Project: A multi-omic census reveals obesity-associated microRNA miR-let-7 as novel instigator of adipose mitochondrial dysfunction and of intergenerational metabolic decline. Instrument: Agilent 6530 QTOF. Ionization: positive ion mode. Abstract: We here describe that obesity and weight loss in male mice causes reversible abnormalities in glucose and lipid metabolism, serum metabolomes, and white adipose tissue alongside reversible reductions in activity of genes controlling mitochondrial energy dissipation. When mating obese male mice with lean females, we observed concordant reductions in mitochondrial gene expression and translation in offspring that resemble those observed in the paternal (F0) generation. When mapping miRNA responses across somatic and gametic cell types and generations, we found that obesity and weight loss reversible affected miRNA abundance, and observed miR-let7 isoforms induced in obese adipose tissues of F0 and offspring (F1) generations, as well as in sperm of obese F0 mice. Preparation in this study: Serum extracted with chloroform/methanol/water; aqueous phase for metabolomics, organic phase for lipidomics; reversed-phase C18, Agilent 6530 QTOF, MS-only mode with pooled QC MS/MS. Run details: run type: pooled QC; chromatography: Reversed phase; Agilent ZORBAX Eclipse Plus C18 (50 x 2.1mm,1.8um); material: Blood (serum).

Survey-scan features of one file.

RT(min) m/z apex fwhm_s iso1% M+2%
4.41 572.722 1.2e3 2 - -
4.41 226.018 9.6e2 3 - -
4.41 195.997 8.4e2 4 - -
4.41 306.141 7.4e2 2 - -
4.41 124.085 6.8e2 7 - -
4.42 473.199 4.0e3 2 - -
4.42 535.607 3.6e3 2 105 -
4.42 127.111 3.1e3 2 - -
4.42 479.691 1.5e3 3 - -
4.42 175.037 1.4e3 2 - -
4.42 814.887 1.2e3 2 - -
4.42 958.360 1.1e3 1 - -
4.42 784.411 7.5e2 3 - -
4.42 829.861 7.5e2 2 - -
4.42 274.182 7.1e2 3 - -
4.42 467.190 2.6e3 3 - -
4.42 343.137 2.3e3 2 21 -
4.42 813.899 1.6e3 2 125 -
4.42 253.119 1.6e3 2 - -
4.42 267.045 1.5e3 2 - -
4.42 553.578 7.9e2 2 118 -
4.42 287.147 7.9e2 4 - -
4.42 360.155 7.2e2 2 - -
4.43 267.180 2.8e3 3 - -
4.43 213.110 1.2e3 4 - -
4.43 512.581 1.1e3 3 66 -
4.43 90.008 9.7e2 6 - -
4.43 626.299 9.3e2 4 - -
4.43 319.174 3.4e3 2 - -
4.44 670.386 1.0e3 2 - -
4.44 110.011 1.0e3 9 - -
4.44 277.094 8.6e2 2 - -
4.44 194.142 2.1e3 3 - -
4.44 421.203 2.1e3 1 - -
4.44 459.280 1.8e3 3 - -
4.44 924.007 1.1e3 1 - -
4.45 380.195 1.8e3 2 - -
4.45 776.401 1.1e3 1 45 -
4.45 723.363 1.0e3 3 - -
4.45 109.077 9.5e2 5 - -
4.46 519.113 8.9e2 3 - -
4.46 781.365 7.4e2 2 - -
4.46 465.190 7.3e2 3 - -
4.46 210.170 3.5e3 5 13 -
4.46 117.091 3.0e3 4 - -
4.46 497.134 3.0e3 2 - -
4.46 275.106 2.2e3 3 - -
4.46 430.227 2.2e3 2 - -
4.46 59.051 1.9e3 4 - -
4.46 231.101 1.7e3 5 - -
4.46 435.185 1.6e3 2 - -
4.46 145.045 1.1e3 11 - -
4.46 175.130 7.3e2 5 - -
4.47 277.099 1.2e3 4 - -
4.47 298.127 3.2e3 2 - -
4.47 115.077 1.7e3 3 - -
4.47 169.088 9.2e2 2 - -
4.47 188.079 8.7e2 3 - -
4.47 109.073 8.4e2 2 - -
4.48 405.173 3.4e3 2 - -
4.48 140.069 2.3e3 12 - -
4.48 149.118 7.3e2 3 - -
4.48 883.119 3.2e3 3 141 -
4.48 757.528 3.0e3 3 - -
4.48 757.248 2.7e3 4 - -
4.48 517.224 1.5e3 2 - -
4.48 511.216 1.5e3 2 - -
4.48 883.960 1.5e3 3 - -
4.48 171.097 1.2e3 6 - -
4.48 204.123 1.2e3 2 - -
4.48 223.990 1.2e3 14 - -
4.48 98.984 8.6e2 17 - -
4.49 883.616 3.3e3 3 - -
4.49 245.136 3.1e3 2 - -
4.49 757.670 2.1e3 2 - -
4.49 757.100 1.9e3 3 - -
4.49 328.198 1.8e3 3 - -
4.49 473.259 1.5e3 1 - -
4.49 333.155 1.3e3 3 - -
4.49 122.963 1.2e3 7 - -
4.49 309.131 9.4e2 8 - -
4.49 424.187 7.0e2 3 - -
4.49 413.199 2.8e3 2 25 -
4.49 240.180 2.5e3 2 - -
4.49 77.039 9.6e2 3 - -
4.49 146.981 8.4e2 17 - -
4.49 263.078 7.8e2 4 - -
4.50 599.338 1.4e3 2 - -
4.50 522.718 1.1e3 2 53 -
4.50 162.059 7.6e2 2 - -
4.51 1044.433 1.3e3 2 - -
4.51 541.263 8.1e2 2 - -
4.51 460.274 3.3e3 2 28 -
4.51 194.141 1.4e3 3 - -
4.51 303.152 1.4e3 2 - -
4.51 316.210 1.4e3 2 - -
4.51 102.127 1.0e3 22 - -
4.52 254.138 2.7e3 1 - -
4.52 232.154 1.4e3 2 - -
4.52 273.130 1.3e3 2 - -
4.52 584.772 9.0e2 1 - -
4.52 465.233 9.0e2 2 - -
4.52 476.300 8.4e2 2 - -
4.52 358.243 3.4e3 2 - -
4.52 154.967 9.7e2 15 - -
4.52 924.020 9.7e2 5 - -
4.52 514.227 9.4e2 2 - -
4.52 314.144 8.3e2 2 - -
4.53 474.255 1.8e3 2 - -
4.53 169.121 9.9e2 3 - -
4.53 509.217 9.6e2 2 - -
4.53 374.229 7.8e2 2 - -
4.53 159.003 7.5e2 3 - -
4.53 207.987 7.1e2 4 - -
4.53 156.045 6.8e2 4 - -
4.53 432.732 2.5e3 2 48 -
4.53 435.210 1.8e3 2 37 -
4.53 346.185 1.7e3 2 - -
4.53 419.315 6.8e2 8 - -
4.54 171.103 7.7e2 2 - -
4.54 444.245 4.2e3 2 21 -
4.54 539.267 3.5e3 2 28 -
4.54 775.382 2.4e3 2 35 -
4.54 232.096 1.1e3 2 - -
4.54 84.960 8.8e2 14 - -
4.54 212.122 8.3e2 3 - -
4.54 412.208 7.8e2 4 - -
4.54 517.286 6.8e2 1 - -
4.55 584.274 2.5e3 2 - -
4.55 449.203 1.6e3 2 - -
4.55 585.281 1.6e3 3 - -
4.55 434.188 1.0e3 3 - -
4.55 990.713 7.8e2 2 104 -
4.55 569.314 3.1e3 2 33 -
4.55 977.990 3.0e3 3 - -
4.55 982.982 2.3e3 3 18 -
4.55 782.203 9.1e2 2 - -
4.55 926.806 7.8e2 2 - -
4.55 927.119 7.0e2 2 - -
4.56 976.993 2.9e3 3 - -
4.56 216.138 2.9e3 2 - -
4.56 982.738 2.2e3 3 119 -
4.56 304.084 1.5e3 3 - -
4.56 982.493 1.4e3 2 - -
4.56 983.481 1.3e3 3 - -
4.56 455.241 8.9e2 2 - -
4.57 176.037 4.1e3 2 12 -
4.57 224.041 3.5e3 2 - -
4.57 780.889 1.9e3 2 112 -
4.57 304.081 1.4e3 4 - -
4.57 134.027 1.2e3 3 - -
4.57 454.748 1.1e3 2 - -
4.57 937.842 8.9e2 2 - -
4.57 457.223 8.6e2 2 - -
4.57 504.301 2.0e3 2 - -
4.57 647.016 1.4e3 2 - -
4.57 136.053 7.8e2 2 - -
4.57 986.727 6.8e2 3 - -
4.58 226.099 3.3e3 2 - -
4.58 754.193 2.5e3 3 - -
4.58 372.223 1.4e3 3 - -
4.58 924.013 1.2e3 10 - -
4.58 904.831 2.7e3 2 - -
4.58 646.884 1.2e3 3 - -
4.58 231.123 1.2e3 1 - -
4.59 346.186 2.7e3 2 - -
4.59 368.171 9.4e2 2 - -
4.59 261.154 7.5e2 1 - -
4.59 830.432 2.1e3 2 68 -
4.59 583.292 1.8e3 3 34 -
4.59 175.036 1.1e3 3 - -
4.59 281.133 6.9e2 3 - -
4.60 284.207 3.7e3 2 - -
4.60 613.339 2.0e3 2 34 -
4.60 402.266 1.2e3 2 - -
4.60 267.044 1.1e3 2 - -
4.60 476.763 7.3e2 2 - -
4.60 121.140 3.6e3 35 - -
4.60 204.124 2.4e3 2 - -
4.60 267.179 1.9e3 2 - -
4.60 307.033 1.4e3 3 - -
4.60 242.067 1.0e3 3 - -
4.60 223.989 8.6e2 6 - -
4.60 229.043 7.1e2 2 - -
4.60 290.167 7.0e2 2 - -
4.61 116.071 3.6e3 4 - -
4.61 547.112 2.7e3 2 20 -
4.61 165.092 2.6e3 2 18 -
4.61 301.022 2.5e3 3 - -
4.61 579.047 1.6e3 2 - -
4.61 305.040 1.2e3 2 - -
4.61 333.034 9.1e2 3 - -
4.61 958.033 8.7e2 1 - -
4.61 167.110 7.6e2 2 - -
4.62 225.112 3.8e3 2 - -
4.62 316.988 2.7e3 2 - -
4.62 488.271 2.3e3 2 30 -
4.62 77.039 1.6e3 3 - -
4.62 383.110 1.6e3 2 - -
4.62 308.149 1.2e3 1 - -
4.62 183.102 1.1e3 3 - -
4.62 664.334 9.6e2 1 - -
4.62 326.159 3.1e3 2 - -
4.62 714.348 1.6e3 2 - -
4.62 733.891 1.4e3 3 37 -
4.62 179.512 1.3e3 2 - -
4.62 358.010 1.3e3 3 - -
4.63 172.098 2.5e3 2 - -
4.63 174.112 1.5e3 2 - -
4.63 146.980 1.1e3 8 - -
4.64 144.982 2.5e3 16 - -
4.64 652.413 3.9e3 2 34 -
4.64 319.141 2.4e3 2 - -
4.64 622.365 2.2e3 2 - -
4.64 316.212 1.7e3 3 - -
4.64 295.121 1.6e3 2 - -
4.64 341.123 1.3e3 2 - -
4.64 657.366 9.7e2 2 - -
4.64 318.181 9.6e2 2 - -
4.65 475.324 1.4e3 2 - -
4.65 453.342 1.4e3 2 - -
4.65 123.116 1.2e3 3 - -
4.65 145.045 8.8e2 3 - -
4.65 627.322 7.6e2 2 - -
4.65 336.162 8.6e2 3 - -
4.65 843.410 8.6e2 3 - -
4.65 351.122 8.0e2 2 - -
4.65 734.377 6.8e2 2 - -
4.66 627.973 2.0e3 2 130 -
4.66 952.447 1.4e3 2 111 -
4.66 532.296 1.2e3 3 - -
4.66 655.294 9.8e2 2 - -
4.66 149.986 7.6e2 7 - -
4.66 419.311 7.0e2 9 - -
4.67 281.194 1.3e3 4 - -
4.67 60.046 1.2e3 14 - -
4.67 158.962 1.2e3 7 - -
4.67 207.059 1.0e3 5 - -
4.67 654.329 9.9e2 1 - -
4.68 137.132 4.1e3 4 16 -
4.68 76.040 3.1e3 2 - -
4.68 304.211 3.1e3 2 - -
4.68 81.071 2.1e3 4 - -
4.68 229.041 3.4e3 8 - -
4.68 523.275 1.2e3 2 60 -
4.68 179.990 1.1e3 4 - -
4.68 136.051 9.1e2 7 - -
4.69 1045.542 2.6e3 2 52 -
4.69 696.438 2.2e3 1 - -
4.69 666.389 1.3e3 2 - -
4.69 207.062 1.3e3 6 - -
4.69 195.994 8.7e2 4 - -
4.69 359.714 7.8e2 1 - -
4.69 251.104 3.2e3 2 - -
4.69 209.083 1.0e3 2 - -
4.69 389.180 9.4e2 1 - -
4.69 384.221 7.7e2 2 - -
4.70 169.086 2.4e3 2 - -
4.70 128.108 2.2e3 2 - -
4.70 167.012 1.1e3 5 - -
4.70 352.167 2.8e3 2 32 -
4.70 132.102 2.6e3 3 - -
4.70 156.103 2.1e3 2 - -
4.70 614.348 1.3e3 2 - -
4.70 196.094 1.1e3 2 - -
4.71 827.396 1.5e3 2 43 -
4.71 282.114 7.3e2 2 - -
4.71 947.564 3.6e3 2 38 -
4.71 849.373 1.2e3 2 - -
4.71 216.122 1.2e3 2 - -
4.72 800.850 3.7e3 2 85 -
4.72 379.247 1.5e3 2 - -
4.72 252.121 9.9e2 2 - -
4.73 114.067 2.8e3 24 - -
4.73 740.466 1.4e3 1 - -
4.73 710.415 7.8e2 2 - -
4.74 274.181 2.8e3 2 - -
4.74 371.132 2.5e3 3 - -
4.74 324.992 1.6e3 3 - -
4.74 347.202 8.2e2 3 - -
4.74 130.049 7.1e2 3 - -
4.74 109.100 2.0e3 5 - -
4.74 195.996 8.5e2 6 - -
4.74 232.987 7.7e2 3 - -
4.74 861.379 7.1e2 2 - -
4.75 157.086 2.8e3 2 - -
4.75 127.111 1.9e3 5 - -
4.75 263.075 1.5e3 3 - -
4.75 158.964 9.5e2 4 - -
4.75 204.125 1.6e3 2 - -
4.75 223.989 8.0e2 4 - -
4.75 130.161 6.7e2 6 - -
4.76 373.105 2.8e3 2 - -
4.76 204.122 1.6e3 3 - -
4.76 460.173 1.2e3 2 - -
4.76 310.161 1.1e3 2 - -
4.76 110.013 9.1e2 7 - -
4.76 438.188 8.9e2 2 - -
4.76 784.484 7.2e2 2 - -
4.76 342.243 6.7e2 3 - -
4.76 351.121 2.2e3 2 - -
4.76 182.190 1.4e3 3 - -
4.76 401.267 1.2e3 2 - -
4.76 123.047 6.9e2 3 - -
4.77 130.008 1.7e3 13 - -
4.77 395.088 1.3e3 2 - -
4.77 167.014 1.1e3 4 - -
4.77 255.119 1.1e3 3 - -
4.77 145.046 9.0e2 2 - -
4.77 930.488 7.3e2 3 - -
4.77 215.125 7.2e2 3 - -
4.79 330.202 2.3e3 2 - -
4.79 358.267 1.5e3 2 - -
4.79 801.440 1.1e3 2 46 -
4.79 173.025 3.0e3 3 - -
4.79 98.983 8.3e2 3 - -
4.80 985.212 4.0e3 2 38 -
4.80 165.090 3.8e3 2 19 -
4.80 351.062 3.7e3 3 - -
4.80 349.063 3.3e3 2 - -
4.80 1014.488 3.1e3 2 114 -
4.80 957.214 2.4e3 2 - -
4.80 209.118 2.4e3 3 - -
4.80 941.237 1.5e3 2 57 98
4.80 147.082 1.4e3 3 - -
4.80 420.154 1.2e3 2 - -
4.80 963.222 1.1e3 2 64 -
4.80 319.074 1.1e3 1 - -
4.80 98.985 1.1e3 2 - -
4.80 676.992 1.0e3 2 - -
4.80 1025.479 8.6e2 3 - -
4.80 103.054 8.4e2 2 - -
4.80 665.104 7.9e2 2 - -
4.80 995.170 4.2e3 2 51 21
4.80 417.130 3.9e3 3 - -
4.80 122.058 3.8e3 3 - -
4.80 395.149 2.6e3 2 18 -
4.80 689.086 2.4e3 2 - -
4.80 125.000 2.3e3 2 - -
4.80 427.140 1.8e3 2 - -
4.80 1017.148 1.6e3 2 63 -
4.80 979.200 1.5e3 2 - -
4.80 1001.185 1.4e3 2 38 -
4.80 377.059 1.3e3 2 - -
4.80 105.044 1.0e3 2 - -
4.80 165.037 9.9e2 2 - -
4.80 169.026 8.9e2 2 - -
4.80 1028.111 6.8e2 2 - -
4.81 1013.304 7.9e2 3 - -
4.81 1013.547 7.5e2 4 77 -
4.81 1007.189 7.0e2 3 - -
4.82 737.321 9.9e2 2 - -
4.82 130.010 7.7e2 3 - -
4.82 151.111 7.0e2 3 - -
4.82 701.875 6.8e2 4 - -
4.82 640.616 3.4e3 2 115 -
4.82 406.205 3.2e3 2 - -
4.82 220.137 3.0e3 2 - -
4.82 406.712 1.9e3 2 - -
4.82 835.384 1.2e3 2 - -
4.82 676.038 1.0e3 3 - -
4.82 963.430 1.0e3 2 - -
4.83 629.973 3.9e3 2 109 -
4.83 960.922 3.0e3 2 79 -
4.83 635.628 2.2e3 2 64 -
4.83 480.714 1.5e3 1 - -
4.83 598.964 1.4e3 2 68 -
4.83 182.984 1.1e3 4 - -
4.84 897.940 3.2e3 2 91 -
4.84 281.175 1.5e3 2 - -
4.84 477.149 1.0e3 2 - -
4.84 473.222 9.7e2 2 - -
4.84 908.930 8.8e2 2 107 -
4.84 966.433 8.8e2 2 107 -
4.85 174.114 3.4e3 2 - -
4.85 122.054 2.4e3 4 - -
4.85 76.040 1.0e3 2 - -
4.85 461.157 1.8e3 2 - -
4.85 439.170 1.2e3 2 - -
4.85 106.087 8.4e2 4 - -
4.85 645.294 7.8e2 2 - -
4.85 911.479 7.1e2 2 - -
4.86 994.474 2.4e3 2 - -
4.86 655.666 1.9e3 2 126 -
4.86 656.670 8.9e2 2 - -
4.86 1006.637 7.0e2 3 - -
4.86 208.098 3.5e3 2 - -
4.86 983.197 2.8e3 3 - -
4.86 994.989 1.2e3 1 - -
4.86 819.408 9.5e2 2 - -
4.86 120.083 7.0e2 1 - -
4.87 983.334 3.8e3 2 - -
4.87 245.139 3.1e3 2 - -
4.87 983.759 2.9e3 3 - -
4.87 481.245 1.7e3 2 - -
4.87 262.111 8.3e2 2 - -
4.87 860.915 1.3e3 1 - -
4.88 354.156 3.5e3 2 - -
4.88 116.071 3.1e3 2 - -
4.88 935.648 1.5e3 4 - -
